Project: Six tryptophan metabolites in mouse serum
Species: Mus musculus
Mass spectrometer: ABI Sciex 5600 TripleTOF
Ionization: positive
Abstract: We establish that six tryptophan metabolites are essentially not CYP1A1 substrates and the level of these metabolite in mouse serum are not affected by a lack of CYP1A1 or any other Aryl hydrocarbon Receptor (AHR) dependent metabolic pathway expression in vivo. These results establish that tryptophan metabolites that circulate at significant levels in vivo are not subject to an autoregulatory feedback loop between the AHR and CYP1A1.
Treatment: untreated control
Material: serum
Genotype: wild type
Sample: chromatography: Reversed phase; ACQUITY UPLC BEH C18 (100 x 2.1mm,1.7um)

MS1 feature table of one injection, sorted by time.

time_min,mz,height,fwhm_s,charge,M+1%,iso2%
19.64,277.8585,1.1e3,24,1,18,-
19.64,120.9679,7.5e2,29,-,-,-
19.64,95.9526,6.6e2,21,-,-,-
19.64,410.7868,4.3e2,12,-,-,-
19.64,429.7525,2.9e2,19,-,-,-
19.64,463.7064,1.9e2,21,-,-,-
19.64,96.9997,1.6e2,21,-,-,-
19.64,149.9545,1.4e2,17,-,-,-
19.68,246.8609,3.1e3,19,1,10,-
19.68,287.8865,1.9e3,19,-,-,-
19.68,77.9987,7.9e2,24,-,-,-
19.68,90.4891,7.5e2,17,-,-,-
19.68,420.7823,5.9e2,24,-,-,-
19.68,318.7893,5.2e2,14,-,-,-
19.68,76.4860,4.8e2,24,-,-,-
19.68,291.8603,3.8e2,26,-,-,-
19.68,81.9988,3.5e2,21,-,-,-
19.68,286.8292,2.9e2,17,-,-,-
19.68,306.8887,2.4e2,14,-,-,-
19.68,271.8890,1.7e2,26,-,-,-
19.68,200.8622,1.6e2,26,-,-,-
19.68,101.9639,1.6e2,24,-,-,-
19.72,363.7868,1.2e3,24,-,-,-
19.72,218.8653,4.9e2,26,-,-,-
19.72,335.7890,2.4e2,21,-,-,-
19.72,191.9395,2.3e2,19,-,-,-
19.72,714.5552,2.3e2,12,-,-,-
19.72,187.9594,2.0e2,14,-,-,-
19.72,234.9477,1.8e2,21,-,-,-
19.72,71.4885,1.7e2,19,-,-,-
19.76,513.8114,5.5e2,19,-,-,-
19.76,419.7763,2.9e2,12,-,-,-
19.76,492.7375,2.5e2,10,-,-,-
19.76,313.8447,2.4e2,14,-,-,-
19.76,235.8689,2.2e2,14,-,-,-
19.76,404.8134,2.2e2,19,-,-,-
19.76,127.9736,1.3e2,14,-,-,-
19.80,480.7121,5.8e2,17,-,-,-
19.80,336.8584,3.7e2,19,-,-,-
19.84,257.8892,2.0e2,12,-,-,-
